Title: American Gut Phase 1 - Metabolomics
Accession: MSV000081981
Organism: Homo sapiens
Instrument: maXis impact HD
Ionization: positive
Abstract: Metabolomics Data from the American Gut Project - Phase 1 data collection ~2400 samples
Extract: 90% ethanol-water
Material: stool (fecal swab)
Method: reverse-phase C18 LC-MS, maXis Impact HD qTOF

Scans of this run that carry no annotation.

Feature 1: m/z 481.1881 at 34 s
mz,intensity
481.191,100
479.174,15
308.963,11
242.977,9
313.039,7
261.045,6
246.006,6
474.911,6
192.065,6
231.935,6
273.073,6
322.122,6
441.285,5
391.036,5
463.028,5
261.073,5
373.228,5
409.104,5
229.033,5
354.986,5
274.134,4
280.116,4
362.377,4
463.179,4
253.091,4
453.064,4
368.131,4
464.438,4

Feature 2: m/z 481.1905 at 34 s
mz,intensity
481.186,100
411.133,6
159.956,5
170.995,5
479.161,5
84.005,5
290.002,5
261.101,4
382.001,4
241.064,4
403.076,4
410.459,4
281.141,3
260.897,3
262.966,3
478.179,3
141.070,3
273.923,3
344.959,3
378.957,3
434.169,3
434.035,3
451.170,3
463.010,3
223.055,3
430.083,3
454.687,3
368.018,2

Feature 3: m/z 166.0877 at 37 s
mz,intensity
120.080,100
166.086,52
84.958,11
147.048,9
109.020,8
103.050,7
148.078,5
147.075,5
145.066,4
102.971,4
107.047,4
120.059,4

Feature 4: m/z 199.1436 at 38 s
mz,intensity
100.076,100
199.140,11
101.076,10
192.098,7
120.045,7
185.082,7
98.059,6
186.046,6
128.953,6
174.985,5
106.990,5
159.974,5
156.961,4
100.138,4
100.126,4
190.960,4
146.957,4

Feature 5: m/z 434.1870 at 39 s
mz,intensity
434.187,100
169.097,13
257.199,11
127.083,10
389.999,10
281.152,9
291.058,8
206.116,8
308.226,8
431.949,8
335.145,7
236.047,7
240.076,7
284.157,7
298.072,7
388.122,7
351.317,6
357.239,6
124.990,6
207.066,5
254.130,5
342.154,5
392.186,5
406.175,5
241.186,5
290.886,5
81.024,5
220.111,5

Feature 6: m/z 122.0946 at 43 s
mz,intensity
122.096,100
120.075,4
105.063,3

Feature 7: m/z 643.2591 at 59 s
mz,intensity
463.186,100
453.184,55
336.743,44
275.043,40
430.991,40
478.321,40
311.086,39
641.508,35
473.874,34
534.886,34
566.045,32
603.052,32
248.079,31
557.176,31
461.059,29
458.227,27
581.078,27
602.862,26
637.080,26

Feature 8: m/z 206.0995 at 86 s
mz,intensity
188.069,100
146.060,38
118.068,19
144.075,15
189.071,13
188.044,8
159.096,7
74.999,6
187.988,6
170.061,4
190.075,4
109.100,4
145.073,4
132.079,3
164.030,3
130.067,3
183.080,3
181.005,3

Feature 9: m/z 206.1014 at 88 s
mz,intensity
188.069,100
146.060,26
142.065,11
189.076,8
143.070,7
159.088,5
116.988,5
147.059,5
133.078,4
188.035,4
117.055,4
155.059,4
163.925,4
132.079,3
144.081,3
109.100,3

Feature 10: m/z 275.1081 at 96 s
mz,intensity
275.109,100
191.090,6
259.115,6
228.957,5
109.065,5
257.096,4
161.130,4
215.921,3
118.962,3
180.985,3
80.945,2

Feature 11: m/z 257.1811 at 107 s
mz,intensity
239.148,100
133.085,27
89.059,18
240.152,12
177.110,8
151.099,3

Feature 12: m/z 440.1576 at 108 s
mz,intensity
440.157,100
240.077,19
199.056,8
115.065,8
139.034,8
113.070,7
241.042,7
327.158,7
292.080,7
330.119,7
355.338,7
349.799,6
373.132,6
99.041,6
205.035,6
219.018,6
157.076,5
220.099,5
127.033,5
259.051,5
335.094,5
230.041,4
230.117,4
250.093,4
279.068,4
350.130,4
417.202,4
131.954,4

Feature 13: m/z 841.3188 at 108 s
mz,intensity
143.070,100
279.144,64
221.101,44
203.091,44
204.097,30
113.061,27
441.193,17
155.067,16
442.195,14
443.219,14
225.110,13
383.139,13
688.595,12
144.075,12
385.166,12
145.049,11
346.967,11
729.171,11
97.034,10
450.905,10
542.099,10
85.026,10
111.044,10
336.980,10
793.002,10
589.637,9
612.051,9
167.073,9

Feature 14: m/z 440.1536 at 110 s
mz,intensity
440.158,100
207.253,15
199.028,13
431.011,12
330.107,11
247.047,10
315.085,9
107.049,9
201.002,9
285.026,9
253.053,9
175.039,9
249.082,8
240.072,8
434.503,8
132.028,7
217.032,7
414.950,7
124.991,7
335.088,7
206.977,6
402.116,6
204.134,6
230.116,6
433.062,6
221.098,5
337.075,5
424.126,5

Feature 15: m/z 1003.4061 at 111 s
mz,intensity
143.071,100
279.145,55
221.101,46
203.090,34
441.205,28
383.152,26
442.198,16
155.069,16
280.146,15
222.108,14
405.165,13
406.028,13
737.171,13
144.066,12
185.080,12
749.068,11
725.483,11
761.138,11
145.035,11
409.150,10
794.167,10
127.041,10
145.052,10
401.178,10
597.195,9
745.151,9
603.255,9
702.264,9

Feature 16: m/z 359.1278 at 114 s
mz,intensity
359.129,100
269.090,15
200.126,14
195.065,11
144.070,11
350.116,11
131.118,10
313.173,9
177.029,9
126.088,8
197.056,8
201.043,8
353.117,8
266.066,8
301.126,8
205.041,7
135.111,7
223.071,7
172.093,7
255.090,7
86.098,7
199.031,6
211.053,6
357.118,6
277.068,6
270.843,6
342.162,6
357.167,6

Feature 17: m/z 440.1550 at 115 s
mz,intensity
440.156,100
240.082,21
421.107,16
148.040,15
175.032,15
350.126,13
312.238,12
411.446,12
182.088,12
101.025,11
229.044,11
291.089,11
410.033,10
249.056,10
249.079,9
297.007,9
330.116,8
217.038,8
291.050,8
257.056,7
148.989,7
179.125,7
287.947,7
305.047,7
392.224,7
301.097,6
112.986,6

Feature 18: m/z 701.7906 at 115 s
mz,intensity
203.089,100
644.009,55
143.082,48
221.098,43
379.179,41
280.137,39
619.226,37
450.985,31
384.945,29
535.566,29
643.246,29
423.147,27
113.059,26
661.098,26
358.145,25
402.128,25
434.956,25
473.989,24
618.127,24
602.028,23
318.145,23
480.127,23
365.033,22
191.064,21
360.146,21
470.220,21
502.249,21
521.216,21

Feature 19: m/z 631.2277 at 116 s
mz,intensity
631.227,100
143.069,27
322.093,12
392.225,12
594.847,11
261.035,11
440.162,11
277.055,10
481.106,10
567.432,10
210.136,9
238.126,9
271.077,9
314.049,9
337.079,9
182.051,9
190.026,9
525.039,8
628.268,8
204.097,8
330.105,8
266.062,7
349.066,7
197.102,7
222.106,7
561.359,7
155.068,7
305.072,7

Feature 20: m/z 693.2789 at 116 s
mz,intensity
143.069,100
203.092,46
221.101,37
97.027,32
383.157,20
185.081,19
144.076,12
163.058,11
144.050,10
155.066,9
288.811,9
186.077,8
85.027,8
321.099,8
541.521,8
219.996,7
288.203,7
539.999,7
545.206,7
431.148,7
320.133,6
143.039,6
590.183,6
621.530,6
426.421,6
145.049,6
255.100,6
391.086,5

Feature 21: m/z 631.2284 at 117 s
mz,intensity
631.230,100
384.157,11
196.965,11
238.073,11
377.131,10
321.053,10
350.125,10
403.099,10
440.666,10
144.073,9
127.040,8
143.071,8
218.039,8
592.212,8
285.093,8
193.037,7
440.157,7
161.128,7
330.099,7
97.023,7
335.103,7
226.060,6
230.022,6
334.108,6
582.751,6
122.855,6
199.028,6
203.098,6

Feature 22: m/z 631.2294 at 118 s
mz,intensity
631.231,100
321.101,30
330.100,17
539.156,14
440.152,12
145.049,10
143.068,10
279.156,8
259.051,8
203.026,8
528.571,7
178.231,7
411.138,6
493.182,6
260.054,6
337.079,6
198.067,6
217.278,5
305.083,5
249.077,5
513.105,5
240.079,5
85.029,5
156.073,5
230.077,5
585.017,5
171.000,5
384.931,4

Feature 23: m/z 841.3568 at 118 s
mz,intensity
143.068,100
279.145,75
221.102,65
185.079,40
203.090,28
441.194,15
442.208,14
81.032,14
85.029,14
383.159,14
695.148,9
99.044,9
357.159,8
516.013,7
255.101,7
161.076,7
261.140,7
662.295,7
775.262,6
737.928,6
744.149,6
748.253,6
83.048,6
385.164,6
524.638,6
640.271,6
120.072,6
405.157,5

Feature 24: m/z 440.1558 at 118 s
mz,intensity
440.154,100
240.073,33
229.060,19
394.000,12
330.103,11
319.073,11
182.052,10
296.201,9
383.170,9
301.070,9
312.131,9
269.098,8
437.253,8
160.003,8
218.919,8
337.078,8
199.996,7
228.069,7
342.127,7
381.455,7
249.073,7
193.103,7
301.100,7
136.989,6
158.048,6
267.074,6
322.069,6
350.124,6

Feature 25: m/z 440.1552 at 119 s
mz,intensity
440.152,100
168.055,14
240.077,14
330.107,12
175.029,12
438.235,9
125.025,9
269.044,8
270.105,8
406.846,8
359.244,8
229.067,7
158.039,7
321.147,7
291.940,7
294.034,7
319.056,7
88.047,7
163.039,6
238.992,6
278.106,6
249.083,6
273.063,6
399.079,6
275.081,6
337.091,6
337.202,6
350.123,5

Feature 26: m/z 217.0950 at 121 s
mz,intensity
144.079,100
193.002,19
189.151,17
123.078,14
173.080,13
127.006,10
84.958,10
191.071,7
199.013,7
202.074,7

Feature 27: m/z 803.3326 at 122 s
mz,intensity
221.100,100
203.092,73
143.071,54
155.069,21
326.109,17
383.165,15
441.187,13
482.121,13
97.028,12
205.095,12
696.200,12
127.072,11
186.091,11
226.048,11
384.166,11
329.132,10
702.197,10
466.977,10
652.148,10
733.200,9
293.138,9
80.947,9
127.034,9
177.097,9
567.085,9
639.019,9
661.941,9
701.214,9

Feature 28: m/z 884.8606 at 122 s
mz,intensity
143.071,100
221.098,57
203.091,45
383.153,25
603.232,24
145.048,16
185.083,15
144.078,15
824.348,13
441.214,11
522.227,10
632.243,10
155.074,9
765.327,9
279.139,8
509.000,8
741.272,8
764.632,8
558.143,8
163.064,7
872.600,7
292.160,7
664.132,7
263.019,7
743.289,7
510.907,7
357.888,6
827.044,6

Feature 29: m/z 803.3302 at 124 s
mz,intensity
143.070,100
221.101,56
203.094,35
441.198,26
383.154,20
384.157,14
127.036,13
99.044,12
603.241,11
185.079,11
98.032,10
545.206,10
325.115,9
113.059,9
222.105,9
765.321,9
546.222,8
667.083,7
766.301,7
173.072,7
526.921,7
662.200,7
279.147,7
242.916,6
723.236,6
85.026,6
161.040,6
390.096,6

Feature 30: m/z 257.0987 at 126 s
mz,intensity
257.098,100
239.146,13
228.189,7
242.110,6
123.077,6
165.095,5
219.164,5
203.105,5
205.175,4
142.078,4
251.909,4

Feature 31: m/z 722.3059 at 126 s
mz,intensity
143.069,100
221.101,46
203.090,34
97.028,29
185.081,20
85.026,19
145.052,16
155.070,15
243.123,15
441.183,15
325.110,14
117.051,14
604.239,13
127.038,10
383.144,10
487.255,10
531.170,10
141.052,10
279.154,9
144.073,9
167.066,9
292.124,9
448.163,9
691.557,9
623.913,8
669.918,8
559.066,8
163.059,7

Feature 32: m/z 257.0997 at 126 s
mz,intensity
257.099,100
140.069,5
239.150,4
247.032,4
89.059,3
246.074,2
235.035,2
84.957,2
142.118,2
196.090,2
235.141,1
250.939,1

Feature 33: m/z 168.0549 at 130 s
mz,intensity
168.056,100
84.959,38
139.053,25
143.992,11
151.100,11
156.052,10
125.989,9
148.053,8
155.042,8
149.022,8
162.005,7
97.028,6
106.953,6
163.025,6
140.111,6
79.052,4
93.031,4

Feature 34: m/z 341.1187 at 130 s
mz,intensity
341.119,100
209.085,11
319.130,11
165.079,8
100.073,8
166.085,8
249.052,8
105.071,8
121.082,8
166.052,8
191.031,8
177.047,7
297.223,7
192.093,7
261.114,7
148.075,7
234.994,7
279.054,7
151.020,6
129.992,6
136.078,6
240.088,6
323.196,5
239.863,5
323.103,4

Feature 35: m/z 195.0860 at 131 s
mz,intensity
195.087,100
138.065,19
135.042,15
170.973,9
89.055,8
117.072,7
133.083,7
119.082,6
151.096,5
153.006,5

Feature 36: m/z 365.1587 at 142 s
mz,intensity
363.161,100
305.156,15
365.158,5

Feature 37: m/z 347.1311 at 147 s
mz,intensity
347.129,100
328.207,12
204.126,7
254.083,6
213.921,6
316.673,6
345.164,6
170.127,6
225.074,6
291.015,6
298.141,6
128.062,6
188.122,6
216.090,6
257.009,6
207.060,5
251.156,5
282.032,5
294.955,5
245.126,5
85.027,5
120.049,5
243.013,5
269.181,5
292.110,5
203.960,4
211.161,4
203.064,4

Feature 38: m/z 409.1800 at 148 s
mz,intensity
407.187,100
409.182,64
363.164,4
231.975,3
275.112,3
269.334,2
278.118,2
187.057,2
251.070,2

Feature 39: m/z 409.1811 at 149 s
mz,intensity
407.189,100
409.183,75
407.140,10
349.187,6
231.086,4
315.137,2

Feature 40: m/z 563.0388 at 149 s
mz,intensity
293.013,100
294.015,16
271.031,11
311.020,8
295.010,6
481.262,4
156.009,4
544.084,4
329.059,4
290.950,3
250.083,3
441.080,3
498.988,3
345.001,3
357.105,3
415.023,3
556.522,3
163.972,3
231.016,3
86.103,3
235.115,3
293.134,3
323.050,3
561.270,3
169.060,2
181.013,2
292.117,2
333.130,2

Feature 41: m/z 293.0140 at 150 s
mz,intensity
293.015,100
218.055,12
237.148,12
185.188,9
230.025,9
85.067,8
85.100,8
86.095,8
160.992,8
116.068,8
229.145,7
271.055,7
191.123,6
285.198,6
212.070,5
228.919,5
274.169,5

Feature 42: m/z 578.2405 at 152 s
mz,intensity
481.262,100
482.268,50
289.015,14
438.044,14
220.099,13
173.134,12
483.269,12
441.089,12
409.177,11
495.266,11
193.113,11
233.071,11
374.147,11
533.805,11
553.049,11
89.062,11
461.153,11
473.213,11
279.153,10
289.162,10
541.618,10
576.117,10
315.088,9
376.867,9
192.888,9
229.117,9
323.122,9
397.993,9

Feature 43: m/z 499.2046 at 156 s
mz,intensity
453.200,100
497.255,65
454.204,25
479.244,11
251.079,11
409.174,10
233.071,9
207.053,8
455.197,8
426.165,8
277.090,8
324.112,7
437.237,7
260.024,6
250.311,6
141.018,6
184.099,5
341.179,5
229.167,5
427.346,5
252.088,5
286.079,5
352.055,5
445.487,5
161.119,5
276.067,5
407.062,5
359.108,5

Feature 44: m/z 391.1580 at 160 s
mz,intensity
391.153,100
373.240,13
372.188,11
349.142,10
302.156,9
133.087,9
213.077,9
99.045,9
119.082,8
389.090,8
89.058,8
198.120,8
331.057,8
167.016,8
210.759,8
133.972,7
234.157,7
319.137,7
380.653,7
389.238,7
86.093,7
143.002,7
245.080,7
328.158,7
371.011,7
149.020,6
252.099,6
261.127,6

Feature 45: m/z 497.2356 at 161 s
mz,intensity
497.237,100
495.243,86
187.064,2
363.166,2
79.892,2

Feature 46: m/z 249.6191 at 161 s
mz,intensity
227.105,100
207.053,41
205.092,36
145.016,27
163.027,24
139.051,19
189.044,16
161.065,16
233.065,14
181.040,11
225.071,7
148.055,7
111.044,6
193.054,6
205.038,6
183.073,5
218.107,5
231.042,5
149.041,5
206.090,5
230.054,5
160.058,5
227.076,5
229.052,5
187.026,4
208.957,4
115.067,4
124.087,4

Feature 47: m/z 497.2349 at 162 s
mz,intensity
495.241,100
497.236,41
437.234,6

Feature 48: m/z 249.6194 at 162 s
mz,intensity
227.104,100
207.053,57
233.069,50
189.041,44
163.027,35
183.079,32
205.089,29
161.060,25
181.039,21
139.048,12
145.017,11
148.810,11
225.064,10
206.088,9
142.054,9
174.074,9
119.010,9
191.035,8
179.018,8
201.977,8
184.075,8
131.043,8
124.077,7
207.023,7
203.063,7
188.110,6
155.037,6
159.034,5

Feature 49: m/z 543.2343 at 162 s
mz,intensity
497.224,100
541.279,60
277.095,21
251.081,21
498.229,19
453.195,13
540.176,11
189.040,9
541.132,9
523.275,9
207.058,9
233.065,9
543.229,9
514.123,8
333.059,8
366.082,7
339.084,7
256.026,7
416.106,7
458.261,7
296.103,6
467.206,6
501.996,6
166.121,6
309.077,6
320.133,6
400.165,6
481.535,6

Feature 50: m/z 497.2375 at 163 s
mz,intensity
495.240,100
497.245,12
437.236,9
438.240,2

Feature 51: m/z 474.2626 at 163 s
mz,intensity
459.280,100
133.085,35
89.059,34
177.111,15
460.284,13
221.137,5
265.163,3
103.038,3
371.227,3
